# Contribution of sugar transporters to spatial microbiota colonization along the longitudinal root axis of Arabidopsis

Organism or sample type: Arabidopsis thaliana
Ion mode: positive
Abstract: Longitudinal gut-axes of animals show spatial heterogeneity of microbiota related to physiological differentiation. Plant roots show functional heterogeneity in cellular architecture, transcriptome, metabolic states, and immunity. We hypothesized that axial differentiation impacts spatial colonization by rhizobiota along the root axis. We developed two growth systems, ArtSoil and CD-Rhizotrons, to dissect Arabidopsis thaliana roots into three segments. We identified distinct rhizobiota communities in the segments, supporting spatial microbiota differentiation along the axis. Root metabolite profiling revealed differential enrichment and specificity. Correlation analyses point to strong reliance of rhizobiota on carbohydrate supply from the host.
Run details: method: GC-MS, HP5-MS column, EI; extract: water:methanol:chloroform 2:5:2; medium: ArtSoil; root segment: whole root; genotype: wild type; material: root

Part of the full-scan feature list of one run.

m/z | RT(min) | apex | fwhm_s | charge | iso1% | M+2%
216.089 | 9.48 | 2.5e4 | 1 | - | - | -
117.043 | 9.48 | 1.6e4 | 1 | - | - | -
190.090 | 9.48 | 1.3e4 | 1 | - | - | -
132.032 | 9.48 | 1.3e4 | 1 | - | - | -
100.022 | 9.48 | 1.2e4 | 2 | - | - | -
163.098 | 9.48 | 1.1e4 | 1 | 1 | 16 | 10
221.095 | 9.48 | 7.9e3 | 1 | - | - | -
103.020 | 9.48 | 7.7e3 | 1 | - | - | -
144.051 | 9.48 | 6.9e3 | 1 | - | - | -
86.042 | 9.48 | 6.7e3 | 1 | - | - | -
174.065 | 9.48 | 5.4e3 | 2 | - | - | -
203.101 | 9.48 | 5.3e3 | 1 | - | - | -
146.077 | 9.48 | 5.2e3 | 1 | - | - | -
191.090 | 9.48 | 5.1e3 | 1 | - | - | -
103.055 | 9.48 | 5.0e3 | 1 | 1 | 16 | -
89.043 | 9.48 | 4.2e3 | 1 | - | - | -
115.004 | 9.48 | 3.9e3 | 2 | - | - | -
150.052 | 9.48 | 3.8e3 | 1 | - | - | -
156.121 | 9.51 | 2.6e4 | 1 | 1 | 15 | 5
221.086 | 9.52 | 8.8e3 | 2 | 1 | 23 | 14
281.053 | 9.52 | 4.7e3 | 2 | - | - | -
255.100 | 9.53 | 4.2e3 | 1 | - | - | -
141.085 | 9.59 | 2.2e4 | 1 | 1 | 11 | 5
443.144 | 9.68 | 6.0e3 | 2 | - | - | -
221.086 | 9.69 | 2.3e4 | 2 | - | - | -
281.053 | 9.69 | 1.1e4 | 2 | 1 | 30 | 19
267.001 | 9.69 | 7.9e3 | 2 | 1 | 24 | 20
117.073 | 9.69 | 1.3e4 | 2 | 1 | 11 | 5
306.151 | 9.69 | 1.2e4 | 1 | 1 | 30 | 16
355.073 | 9.69 | 6.9e3 | 2 | 1 | 36 | 26
222.086 | 9.69 | 5.4e3 | 2 | - | - | -
143.088 | 9.69 | 5.0e3 | 2 | - | - | -
234.115 | 9.69 | 4.3e3 | 2 | - | - | -
129.074 | 9.72 | 3.7e3 | 1 | - | - | -
202.109 | 9.77 | 2.3e4 | 1 | - | - | -
130.068 | 9.77 | 1.8e4 | 2 | - | - | -
320.155 | 9.77 | 1.5e4 | 1 | 1 | 27 | 13
230.105 | 9.77 | 6.1e3 | 1 | - | - | -
204.094 | 9.77 | 5.8e3 | 2 | - | - | -
128.090 | 9.78 | 3.2e4 | 1 | - | - | -
100.058 | 9.78 | 2.6e4 | 1 | - | - | -
129.064 | 9.78 | 2.1e4 | 1 | - | - | -
293.156 | 9.78 | 2.0e4 | 1 | - | - | -
221.108 | 9.78 | 1.7e4 | 1 | - | - | -
203.090 | 9.78 | 1.7e4 | 1 | - | - | -
86.043 | 9.78 | 1.6e4 | 2 | - | - | -
132.036 | 9.78 | 1.3e4 | 1 | - | - | -
133.042 | 9.78 | 1.3e4 | 2 | - | - | -
294.156 | 9.78 | 7.5e3 | 1 | 1 | 24 | 6
114.073 | 9.78 | 6.0e3 | 2 | - | - | -
159.089 | 9.78 | 5.3e3 | 1 | - | - | -
87.058 | 9.78 | 4.4e3 | 2 | - | - | -
191.094 | 9.78 | 4.2e3 | 2 | - | - | -
72.039 | 9.78 | 3.9e3 | 2 | - | - | -
71.086 | 9.78 | 1.7e4 | 1 | 1 | 7 | -
85.101 | 9.78 | 1.1e4 | 1 | - | - | -
69.070 | 9.78 | 3.9e3 | 2 | - | - | -
142.105 | 9.81 | 4.7e3 | 1 | - | - | -
242.067 | 9.82 | 4.4e3 | 1 | 1 | 20 | -
174.095 | 9.82 | 6.3e3 | 1 | 1 | 16 | -
304.099 | 9.82 | 3.7e3 | 2 | - | - | -
261.099 | 9.87 | 9.8e3 | 1 | 1 | 26 | -
158.080 | 9.87 | 8.5e3 | 1 | - | - | -
133.016 | 9.87 | 5.3e3 | 2 | - | - | -
133.048 | 9.87 | 5.0e3 | 2 | - | - | -
233.104 | 9.87 | 5.0e3 | 1 | 1 | 23 | 11
129.038 | 9.87 | 4.9e3 | 2 | - | - | -
149.055 | 9.87 | 2.2e4 | 2 | - | - | -
157.105 | 9.87 | 1.3e4 | 1 | - | - | -
131.038 | 9.87 | 9.2e3 | 2 | - | - | -
129.072 | 9.87 | 6.2e3 | 2 | - | - | -
155.089 | 9.87 | 5.6e3 | 1 | 1 | 15 | -
130.077 | 9.87 | 4.9e3 | 1 | - | - | -
267.001 | 9.87 | 3.7e4 | 2 | 1 | 24 | 19
355.073 | 9.87 | 3.0e4 | 2 | 1 | 37 | 23
443.144 | 9.87 | 1.8e4 | 2 | 1 | 45 | 29
339.041 | 9.87 | 4.6e3 | 2 | 1 | 38 | 34
323.010 | 9.87 | 4.1e3 | 1 | 1 | 31 | 30
205.055 | 9.87 | 3.7e3 | 1 | - | - | -
201.168 | 9.91 | 4.1e3 | 2 | 1 | 19 | -
243.098 | 9.92 | 4.0e3 | 2 | - | - | -
243.100 | 9.92 | 3.7e3 | 2 | - | - | -
154.105 | 9.94 | 4.0e3 | 2 | 1 | 13 | -
229.083 | 10.02 | 5.6e3 | 2 | - | - | -
103.057 | 10.02 | 1.5e4 | 2 | 1 | 16 | -
219.124 | 10.02 | 8.1e3 | 2 | - | - | -
129.073 | 10.02 | 5.3e3 | 2 | - | - | -
117.073 | 10.05 | 8.7e3 | 2 | - | - | -
235.101 | 10.05 | 1.0e4 | 2 | - | - | -
236.107 | 10.05 | 9.2e3 | 2 | 1 | 19 | -
134.043 | 10.05 | 4.6e3 | 2 | 1 | 16 | 94
293.130 | 10.05 | 4.1e3 | 2 | 1 | 21 | 10
373.092 | 10.07 | 1.4e4 | 2 | 1 | 35 | 22
116.089 | 10.09 | 3.3e4 | 1 | - | - | -
117.037 | 10.09 | 1.9e4 | 1 | - | - | -
245.068 | 10.09 | 1.4e4 | 1 | 1 | 19 | -
74.047 | 10.09 | 1.4e4 | 2 | - | - | -
234.099 | 10.09 | 9.2e3 | 2 | 1 | 23 | 11
100.058 | 10.09 | 6.6e3 | 2 | - | - | -
61.011 | 10.09 | 6.0e3 | 2 | 1 | 11 | -
144.048 | 10.09 | 5.7e3 | 1 | 1 | 20 | -
117.086 | 10.09 | 5.0e3 | 2 | - | - | -
70.028 | 10.09 | 4.5e3 | 2 | - | - | -
133.015 | 10.09 | 3.6e3 | 2 | - | - | -
202.075 | 10.09 | 3.7e3 | 2 | - | - | -
218.104 | 10.12 | 3.7e3 | 2 | - | - | -
258.122 | 10.13 | 5.1e3 | 2 | 1 | 22 | 13
211.002 | 10.14 | 3.6e3 | 2 | 1 | 17 | -
228.067 | 10.14 | 1.4e4 | 2 | - | - | -
248.132 | 10.16 | 1.2e4 | 2 | 1 | 26 | -
174.113 | 10.16 | 8.7e3 | 2 | 1 | 22 | 10
69.032 | 10.25 | 4.4e3 | 2 | - | - | -
218.140 | 10.27 | 4.7e3 | 2 | 1 | 22 | -
227.110 | 10.27 | 4.1e3 | 2 | - | - | -
257.104 | 10.30 | 4.8e3 | 2 | - | - | -
243.088 | 10.33 | 2.9e4 | 2 | 1 | 23 | 11
117.071 | 10.37 | 4.0e3 | 1 | - | - | -
117.037 | 10.39 | 1.4e4 | 2 | 1 | 12 | 6
229.162 | 10.39 | 1.1e4 | 2 | 1 | 21 | -
129.037 | 10.39 | 4.9e3 | 2 | - | - | -
131.042 | 10.39 | 4.2e3 | 2 | - | - | -
218.140 | 10.41 | 4.4e3 | 2 | 1 | 24 | 10
252.064 | 10.46 | 4.9e3 | 2 | - | - | -
255.087 | 10.59 | 1.6e4 | 2 | 1 | 25 | -
71.073 | 10.60 | 1.2e4 | 2 | - | - | -
72.080 | 10.60 | 9.0e3 | 1 | - | - | -
139.069 | 10.65 | 1.2e4 | 1 | 1 | 13 | -
229.120 | 10.65 | 5.4e3 | 1 | 1 | 23 | -
179.064 | 10.66 | 4.2e3 | 2 | - | - | -
211.001 | 10.66 | 6.6e3 | 1 | 1 | 18 | 10
100.022 | 10.70 | 7.1e3 | 2 | - | - | -
199.115 | 10.75 | 6.6e3 | 2 | - | - | -
301.130 | 10.75 | 5.6e3 | 2 | 1 | 32 | -
110.073 | 10.75 | 4.6e3 | 2 | - | - | -
271.083 | 10.77 | 4.7e3 | 1 | - | - | -
341.020 | 10.77 | 3.9e4 | 2 | 1 | 33 | 23
399.008 | 10.77 | 2.7e4 | 2 | 1 | 40 | 29
382.976 | 10.77 | 1.2e4 | 2 | 1 | 40 | -
324.989 | 10.77 | 1.1e4 | 2 | 1 | 35 | -
384.984 | 10.77 | 7.3e3 | 2 | 1 | 31 | 24
248.990 | 10.77 | 4.7e3 | 2 | 1 | 29 | 43
207.034 | 10.77 | 8.1e3 | 2 | - | - | -
70.067 | 10.77 | 4.6e3 | 2 | - | - | -
98.060 | 10.78 | 4.7e3 | 2 | - | - | -
71.085 | 10.78 | 5.5e3 | 2 | - | - | -
85.101 | 10.79 | 3.8e3 | 2 | - | - | -
105.070 | 10.79 | 6.0e3 | 2 | - | - | -
207.083 | 10.79 | 3.1e4 | 2 | 1 | 17 | -
163.095 | 10.79 | 2.4e4 | 2 | 1 | 17 | 8
192.094 | 10.80 | 3.6e4 | 2 | - | - | -
305.144 | 10.80 | 2.7e4 | 2 | - | - | -
150.053 | 10.80 | 2.6e4 | 2 | - | - | -
151.035 | 10.80 | 2.5e4 | 2 | 1 | 10 | -
177.050 | 10.80 | 2.5e4 | 2 | - | - | -
193.091 | 10.80 | 1.3e4 | 2 | - | - | -
260.091 | 10.80 | 1.3e4 | 2 | 1 | 25 | 11
119.033 | 10.80 | 7.4e3 | 2 | 1 | 13 | -
103.035 | 10.80 | 7.1e3 | 1 | - | - | -
91.057 | 10.80 | 6.8e3 | 2 | 1 | 12 | -
205.054 | 10.80 | 6.5e3 | 2 | - | - | -
118.999 | 10.80 | 6.5e3 | 2 | 1 | 16 | -
99.024 | 10.80 | 6.4e3 | 2 | - | - | -
173.040 | 10.80 | 6.4e3 | 2 | - | - | -
310.123 | 10.80 | 5.8e3 | 2 | - | - | -
291.119 | 10.80 | 5.7e3 | 2 | 1 | 29 | -
204.094 | 10.80 | 5.7e3 | 2 | - | - | -
71.028 | 10.80 | 4.7e3 | 2 | - | - | -
72.039 | 10.80 | 2.5e4 | 2 | - | - | -
129.038 | 10.80 | 1.7e4 | 2 | - | - | -
203.057 | 10.80 | 1.6e4 | 2 | - | - | -
117.030 | 10.80 | 1.6e4 | 2 | - | - | -
116.064 | 10.80 | 1.4e4 | 2 | - | - | -
61.012 | 10.80 | 1.4e4 | 2 | - | - | -
115.004 | 10.80 | 1.3e4 | 2 | - | - | -
76.028 | 10.80 | 1.2e4 | 3 | - | - | -
350.142 | 10.80 | 6.8e3 | 2 | 1 | 33 | 17
78.033 | 10.80 | 5.7e3 | 1 | - | - | -
70.024 | 10.80 | 5.6e3 | 2 | - | - | -
60.032 | 10.80 | 4.8e3 | 2 | - | - | -
85.046 | 10.80 | 4.3e3 | 2 | - | - | -
178.048 | 10.80 | 3.9e3 | 2 | - | - | -
155.050 | 10.80 | 3.6e3 | 1 | - | - | -
84.044 | 10.81 | 2.2e4 | 2 | - | - | -
158.066 | 10.82 | 4.1e3 | 2 | - | - | -
97.101 | 10.85 | 4.1e3 | 3 | - | - | -
141.066 | 10.86 | 5.9e3 | 2 | - | - | -
200.129 | 10.89 | 8.4e3 | 2 | - | - | -
86.043 | 10.89 | 9.5e3 | 4 | - | - | -
130.055 | 10.89 | 4.2e3 | 3 | - | - | -
128.087 | 10.89 | 6.5e3 | 2 | - | - | -
100.058 | 10.90 | 1.7e4 | 2 | - | - | -
243.099 | 10.90 | 1.1e4 | 1 | 1 | 22 | 12
128.054 | 10.90 | 8.7e3 | 1 | - | - | -
115.081 | 10.90 | 8.3e3 | 1 | - | - | -
74.047 | 10.90 | 7.9e3 | 3 | - | - | -
116.065 | 10.90 | 6.7e3 | 2 | - | - | -
101.048 | 10.90 | 4.4e3 | 2 | - | - | -
141.074 | 10.91 | 2.3e4 | 2 | 1 | 17 | -
111.045 | 10.91 | 2.3e4 | 2 | - | - | -
83.050 | 10.91 | 1.6e4 | 2 | - | - | -
